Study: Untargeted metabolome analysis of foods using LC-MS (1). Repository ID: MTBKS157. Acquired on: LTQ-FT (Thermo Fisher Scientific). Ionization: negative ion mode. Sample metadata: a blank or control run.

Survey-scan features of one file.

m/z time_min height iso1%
670.713 73.09 5.5e3 -
520.217 73.09 5.3e3 -
960.968 73.09 5.1e3 -
559.887 73.09 4.7e3 -
450.226 73.09 4.5e3 -
648.072 73.09 4.2e3 -
562.957 73.13 3.0e4 -
843.105 73.13 2.8e4 -
962.255 73.13 2.5e4 -
614.746 73.13 2.5e4 -
563.840 73.13 1.9e4 -
967.435 73.13 1.8e4 -
560.324 73.13 1.7e4 -
846.082 73.13 1.4e4 -
251.067 73.13 1.4e4 -
483.076 73.13 1.3e4 -
841.132 73.13 1.3e4 -
610.568 73.13 1.2e4 -
560.761 73.13 1.1e4 -
1348.941 73.13 1.1e4 -
479.852 73.13 8.0e3 -
611.608 73.13 7.5e3 -
518.092 73.13 7.0e3 91
394.598 73.13 6.4e3 -
1381.054 73.13 5.9e3 -
1118.880 73.13 5.9e3 -
397.001 73.13 5.8e3 -
424.948 73.13 5.5e3 -
963.545 73.13 5.3e3 -
564.726 73.13 5.2e3 -
614.046 73.13 4.7e3 -
251.065 73.13 4.6e3 -
482.860 73.13 3.7e3 -
251.064 73.13 3.5e3 -
185.595 73.13 3.0e3 -
517.719 73.16 2.3e4 -
1127.656 73.16 1.9e4 -
1124.128 73.16 1.8e4 -
1125.889 73.16 1.3e4 -
297.077 73.16 1.3e4 -
520.720 73.16 1.2e4 -
615.799 73.16 1.2e4 -
520.468 73.16 1.1e4 40
690.565 73.16 1.1e4 -
480.493 73.16 1.0e4 -
520.343 73.16 8.9e3 -
518.840 73.16 8.6e3 -
450.508 73.16 7.8e3 -
840.149 73.16 7.5e3 -
789.207 73.16 7.5e3 -
616.856 73.16 7.2e3 -
603.074 73.16 6.9e3 -
519.590 73.16 6.7e3 -
394.611 73.16 6.6e3 -
552.457 73.16 6.5e3 -
516.232 73.16 6.3e3 -
519.966 73.16 6.1e3 -
448.540 73.16 6.1e3 -
846.110 73.16 5.8e3 -
946.303 73.16 5.8e3 -
563.545 73.16 5.3e3 -
559.016 73.16 5.1e3 -
251.077 73.16 4.7e3 -
481.996 73.16 4.3e3 -
251.062 73.16 3.9e3 -
964.317 73.16 3.8e3 -
503.138 73.16 3.1e3 -
251.060 73.16 3.1e3 -
251.057 73.16 2.3e3 -
251.071 73.19 3.3e6 10
503.150 73.19 1.2e5 35
854.144 73.19 4.7e4 58
1120.623 73.19 2.0e4 -
1122.374 73.19 1.7e4 -
839.168 73.19 1.1e4 -
562.076 73.19 1.1e4 -
644.078 73.19 8.7e3 -
517.968 73.19 8.6e3 80
613.696 73.19 8.0e3 -
1129.428 73.19 6.9e3 -
293.175 73.19 6.3e3 -
562.516 73.19 6.0e3 -
586.072 73.19 5.5e3 -
745.543 73.19 4.7e3 -
394.608 73.19 4.6e3 -
932.325 73.19 4.5e3 -
849.081 73.19 4.5e3 -
609.533 73.19 4.2e3 -
521.097 73.19 4.2e3 -
516.851 73.19 4.2e3 -
755.228 73.19 4.1e3 -
289.044 73.19 4.0e3 -
515.862 73.19 3.8e3 -
394.616 73.19 3.6e3 -
1060.218 73.23 1.7e5 73
750.212 73.23 2.5e4 -
561.199 73.23 2.3e4 -
959.685 73.23 2.1e4 -
673.225 73.23 2.0e4 -
748.649 73.23 2.0e4 -
747.093 73.23 2.0e4 -
612.650 73.23 1.8e4 -
251.074 73.23 1.6e4 -
675.757 73.23 1.5e4 -
481.136 73.23 1.2e4 -
847.080 73.23 1.1e4 -
1343.898 73.23 1.1e4 -
1354.024 73.23 1.1e4 -
671.966 73.23 1.0e4 -
252.072 73.23 1.0e4 -
482.104 73.23 1.0e4 -
966.135 73.23 9.7e3 -
751.781 73.23 9.6e3 -
613.827 73.23 9.0e3 -
517.347 73.23 8.8e3 -
690.535 73.23 8.3e3 -
561.637 73.23 8.2e3 -
251.075 73.23 7.3e3 -
845.088 73.23 7.1e3 -
837.214 73.23 7.1e3 -
518.342 73.23 6.8e3 -
480.707 73.23 6.5e3 -
518.715 73.23 6.5e3 -
483.726 73.23 6.4e3 -
750.995 73.23 6.3e3 -
611.955 73.23 6.1e3 -
747.870 73.23 6.1e3 -
448.261 73.23 5.8e3 -
450.791 73.23 5.6e3 -
564.135 73.23 5.4e3 -
480.814 73.23 5.4e3 -
424.961 73.23 5.3e3 -
482.212 73.23 5.1e3 -
293.176 73.23 5.0e3 -
957.131 73.23 4.8e3 -
1061.165 73.23 3.7e3 -
251.059 73.23 3.1e3 -
251.082 73.23 3.0e3 -
251.080 73.23 2.6e3 -
250.488 73.23 2.4e3 -
677.030 73.27 1.6e4 -
1058.223 73.27 1.3e4 68
674.488 73.27 1.2e4 -
519.215 73.27 1.1e4 54
516.975 73.27 6.9e3 88
847.115 73.27 6.5e3 -
518.217 73.27 5.2e3 -
480.172 73.27 5.1e3 -
251.079 73.27 3.6e3 -
288.051 73.27 3.3e3 -
613.842 73.31 7.7e3 -
517.223 73.31 4.0e3 -
629.017 73.31 3.4e3 -
460.390 73.31 2.4e3 -
289.045 73.35 4.3e3 -
630.012 73.35 4.0e3 65
690.581 73.38 6.5e3 -
552.467 73.38 4.4e3 -
844.115 73.42 2.0e4 50
1138.436 73.42 5.7e3 46
330.980 73.46 7.2e3 -
628.014 73.46 6.6e3 -
251.071 73.84 6.6e4 -
251.071 74.11 4.4e4 -
353.215 74.53 2.4e3 -
303.200 74.76 1.2e4 18
251.071 75.65 1.2e4 -
357.247 75.65 2.7e3 -
371.226 76.18 2.2e3 -
447.134 76.37 1.2e4 22
357.247 76.74 3.1e3 -
251.071 77.88 5.4e3 -
389.236 78.02 3.3e3 -
269.131 78.21 2.8e3 20
251.071 78.92 3.9e3 -
317.215 78.96 1.0e4 18
251.071 79.86 3.1e3 -
339.236 79.95 2.6e3 -
251.071 80.29 2.4e3 -
380.977 80.43 7.5e3 -
251.071 80.62 2.7e3 -
339.236 81.23 2.5e3 -
421.263 81.28 2.5e3 -
550.141 81.70 2.5e3 -
552.138 81.75 2.3e3 -
784.448 81.89 2.7e3 48
339.236 82.21 2.8e3 20
229.181 82.64 2.3e3 -
353.215 82.68 2.4e3 -
339.236 82.87 3.3e3 29
313.238 82.87 2.3e3 -
229.181 83.06 3.0e3 -
331.249 83.06 2.3e3 26
331.231 83.11 2.8e3 28
339.236 83.58 3.5e3 -
784.448 83.86 3.4e3 -
550.141 83.86 2.9e3 -
552.138 83.86 2.6e3 -
786.445 83.86 2.2e3 -
784.447 84.57 3.4e3 61
